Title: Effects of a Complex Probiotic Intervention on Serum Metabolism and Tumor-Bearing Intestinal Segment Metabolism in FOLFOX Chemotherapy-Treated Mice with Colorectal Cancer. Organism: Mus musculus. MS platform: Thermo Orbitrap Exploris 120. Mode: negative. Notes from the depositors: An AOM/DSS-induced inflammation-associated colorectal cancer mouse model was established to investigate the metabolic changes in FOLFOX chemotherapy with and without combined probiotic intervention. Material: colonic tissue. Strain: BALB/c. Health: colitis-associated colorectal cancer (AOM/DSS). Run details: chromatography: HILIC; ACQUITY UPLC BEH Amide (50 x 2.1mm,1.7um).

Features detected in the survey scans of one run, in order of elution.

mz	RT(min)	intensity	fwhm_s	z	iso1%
404.044	4.04	3.6e5	6	-	-
181.937	4.04	3.5e5	6	-	-
178.962	4.04	3.5e5	6	-	-
606.072	4.04	3.4e5	3	-	-
118.942	4.04	3.2e5	4	-	-
274.103	4.04	2.8e5	3	-	-
260.873	4.04	2.7e5	5	-	-
358.838	4.04	2.7e5	4	-	-
288.887	4.04	2.4e5	3	-	-
330.891	4.04	2.4e5	2	-	-
352.044	4.04	2.2e5	3	-	-
374.813	4.04	2.0e5	4	-	-
254.864	4.04	2.0e5	5	-	-
314.945	4.04	2.0e5	3	-	-
178.950	4.04	1.8e5	6	-	-
494.762	4.04	1.4e5	4	-	-
356.021	4.04	1.2e5	4	-	-
270.938	4.05	1.2e6	6	-	-
337.034	4.05	1.1e6	3	-	-
226.996	4.05	8.1e5	3	-	-
313.003	4.05	6.6e5	19	1	8
158.993	4.05	4.7e5	14	-	-
257.006	4.05	4.4e5	12	-	-
314.964	4.05	4.1e5	3	-	-
210.910	4.05	3.8e5	3	-	-
312.855	4.05	3.5e5	4	-	-
196.894	4.05	3.5e5	3	-	-
177.003	4.05	3.2e5	4	-	-
272.882	4.05	3.2e5	4	-	-
269.942	4.05	3.1e5	20	-	-
266.957	4.05	2.9e5	4	-	-
216.918	4.05	2.6e5	7	-	-
306.856	4.05	2.4e5	3	-	-
310.854	4.05	2.4e5	4	-	-
444.021	4.05	2.3e5	3	-	-
245.029	4.05	2.1e5	2	-	-
309.855	4.05	2.1e5	4	-	-
242.936	4.05	2.0e5	3	-	-
390.980	4.05	1.9e5	17	-	-
208.937	4.05	1.8e5	3	-	-
424.048	4.05	1.8e5	3	-	-
287.146	4.05	1.7e5	3	-	-
200.980	4.05	1.7e5	4	-	-
266.939	4.05	1.6e5	3	-	-
308.854	4.05	1.6e5	4	-	-
314.857	4.05	1.5e5	3	-	-
317.027	4.05	1.3e5	4	-	-
240.870	4.05	1.3e5	4	-	-
238.900	4.05	1.3e5	3	-	-
276.930	4.05	1.2e5	22	-	-
230.934	4.05	1.2e5	3	-	-
132.030	4.07	1.3e6	14	-	-
194.905	4.07	1.2e6	22	-	-
153.991	4.07	9.4e5	3	-	-
243.986	4.07	2.5e5	3	-	-
192.987	4.07	1.8e5	6	-	-
188.962	4.07	1.5e5	5	-	-
312.007	4.07	1.5e5	19	-	-
235.991	4.07	1.2e5	14	-	-
346.055	4.08	1.5e6	6	1	11
85.029	4.08	1.2e6	3	-	-
111.008	4.08	1.0e6	3	-	-
415.061	4.08	1.0e6	3	-	-
431.024	4.08	7.3e5	3	-	-
236.987	4.08	4.9e5	14	-	-
453.006	4.08	3.9e5	3	-	-
305.044	4.08	2.6e5	20	-	-
290.098	4.08	2.6e5	4	-	-
418.036	4.08	2.1e5	2	-	-
303.011	4.08	1.2e5	4	-	-
258.985	4.09	8.4e5	5	-	-
287.016	4.09	8.0e5	5	1	8
274.056	4.09	7.1e5	3	-	-
268.915	4.09	3.7e5	4	-	-
338.988	4.09	2.7e5	3	-	-
246.967	4.09	2.0e5	5	-	-
428.058	4.09	1.8e5	6	-	-
288.940	4.09	1.5e5	4	-	-
328.057	4.09	1.3e5	17	-	-
99.006	4.10	4.3e5	24	-	-
261.001	4.10	3.4e5	6	-	-
487.095	4.10	2.8e5	2	-	-
250.993	4.10	1.8e5	6	-	-
341.003	4.10	1.4e5	4	-	-
274.989	4.10	1.2e5	22	-	-
322.043	4.11	1.0e6	5	1	11
201.025	4.11	9.9e5	27	-	-
319.042	4.11	6.2e5	4	-	-
301.032	4.11	4.2e5	5	-	-
613.138	4.11	1.9e5	3	-	-
253.008	4.11	1.6e5	4	-	-
223.019	4.11	1.6e5	22	-	-
334.124	4.11	1.5e5	8	-	-
154.975	4.12	1.3e6	3	-	-
285.072	4.12	6.0e5	3	-	-
588.104	4.12	2.5e5	3	-	-
399.008	4.12	1.5e5	6	-	-
566.122	4.14	1.1e6	4	1	23
216.135	4.14	3.4e5	4	-	-
210.991	4.14	2.0e5	2	-	-
565.046	4.14	1.5e5	3	-	-
326.978	4.14	1.5e5	6	-	-
214.011	4.14	1.2e5	7	-	-
242.006	4.15	1.0e6	3	-	-
311.014	4.15	4.1e5	9	-	-
260.040	4.15	3.1e5	3	-	-
604.208	4.15	3.0e5	3	1	26
319.006	4.15	2.5e5	8	-	-
329.029	4.15	2.1e5	3	-	-
211.001	4.15	1.9e5	8	-	-
313.989	4.15	1.8e5	10	-	-
246.061	4.16	7.6e5	3	-	-
228.975	4.16	5.0e5	6	-	-
323.028	4.16	4.4e5	5	-	-
298.069	4.16	4.3e5	4	-	-
429.054	4.16	4.3e5	3	-	-
284.017	4.16	3.0e5	3	-	-
311.049	4.16	2.8e5	3	-	-
291.082	4.16	2.7e5	3	-	-
232.129	4.16	2.2e5	6	-	-
309.039	4.16	2.0e5	4	-	-
547.120	4.16	1.9e5	3	-	-
281.978	4.16	1.8e5	25	-	-
226.011	4.16	1.6e5	8	-	-
216.957	4.16	1.4e5	6	-	-
220.983	4.16	1.4e5	10	-	-
246.986	4.16	1.4e5	6	-	-
326.988	4.16	1.3e5	13	-	-
218.030	4.17	5.7e5	3	-	-
285.996	4.17	3.1e5	3	-	-
236.022	4.17	2.4e5	4	-	-
435.047	4.17	2.1e5	3	-	-
567.100	4.17	1.5e5	3	-	-
174.040	4.17	1.5e5	4	-	-
441.067	4.17	1.5e5	3	-	-
241.001	4.17	1.2e5	4	-	-
175.024	4.18	1.4e6	4	1	7
359.063	4.18	7.7e5	4	1	12
259.140	4.18	3.1e5	4	-	-
375.037	4.18	2.6e5	3	-	-
157.014	4.18	2.0e5	4	-	-
272.088	4.18	1.9e5	4	-	-
382.051	4.18	1.9e5	7	-	-
233.066	4.18	1.7e5	3	-	-
243.038	4.18	1.6e5	6	-	-
457.041	4.18	1.5e5	4	-	-
301.162	4.18	1.3e5	4	-	-
445.052	4.19	4.6e5	3	-	-
244.022	4.19	4.3e5	6	-	-
209.975	4.19	4.3e5	24	-	-
228.027	4.19	1.2e5	19	-	-
282.974	4.21	7.3e5	23	-	-
254.015	4.21	6.2e5	15	1	7
330.996	4.21	5.6e5	22	-	-
376.042	4.21	4.2e5	3	-	-
398.026	4.21	1.8e5	5	-	-
392.016	4.21	1.4e5	3	-	-
250.038	4.21	1.3e5	3	-	-
347.039	4.22	7.7e5	6	1	10
217.002	4.22	7.5e5	26	-	-
146.045	4.22	4.1e5	9	-	-
199.001	4.22	3.9e5	8	-	-
243.027	4.22	2.8e5	5	-	-
274.032	4.22	2.1e5	11	-	-
110.970	4.22	1.8e5	21	-	-
195.905	4.22	1.7e5	21	-	-
369.020	4.22	1.6e5	6	-	-
329.999	4.22	1.6e5	18	-	-
204.014	4.23	5.3e5	3	-	-
235.953	4.23	5.0e5	13	-	-
173.965	4.23	4.7e5	21	-	-
143.991	4.23	2.9e5	22	-	-
190.035	4.23	2.7e5	4	-	-
273.156	4.23	2.5e5	4	-	-
145.014	4.23	1.7e5	6	-	-
283.028	4.23	1.6e5	23	-	-
625.159	4.23	1.5e5	6	-	-
155.020	4.23	1.4e5	22	-	-
146.965	4.24	6.7e5	21	-	-
132.995	4.24	4.0e5	22	-	-
101.980	4.24	2.8e5	21	-	-
235.008	4.24	2.5e5	22	-	-
172.957	4.24	2.1e5	23	-	-
243.061	4.24	1.5e5	4	-	-
299.005	4.24	1.4e5	22	-	-
247.989	4.24	1.4e5	20	-	-
202.026	4.24	1.3e5	25	-	-
200.965	4.25	3.3e5	20	-	-
302.146	4.25	3.1e5	4	-	-
154.062	4.25	2.5e5	24	-	-
384.032	4.25	1.3e5	4	-	-
117.019	4.26	7.3e5	5	-	-
262.953	4.26	4.9e5	20	-	-
297.069	4.26	3.1e5	4	-	-
161.009	4.26	2.5e5	6	-	-
651.095	4.26	1.7e5	4	-	-
340.929	4.26	1.6e5	17	-	-
287.952	4.28	8.5e5	24	-	-
247.056	4.28	4.4e5	4	-	-
281.014	4.28	4.3e5	23	1	10
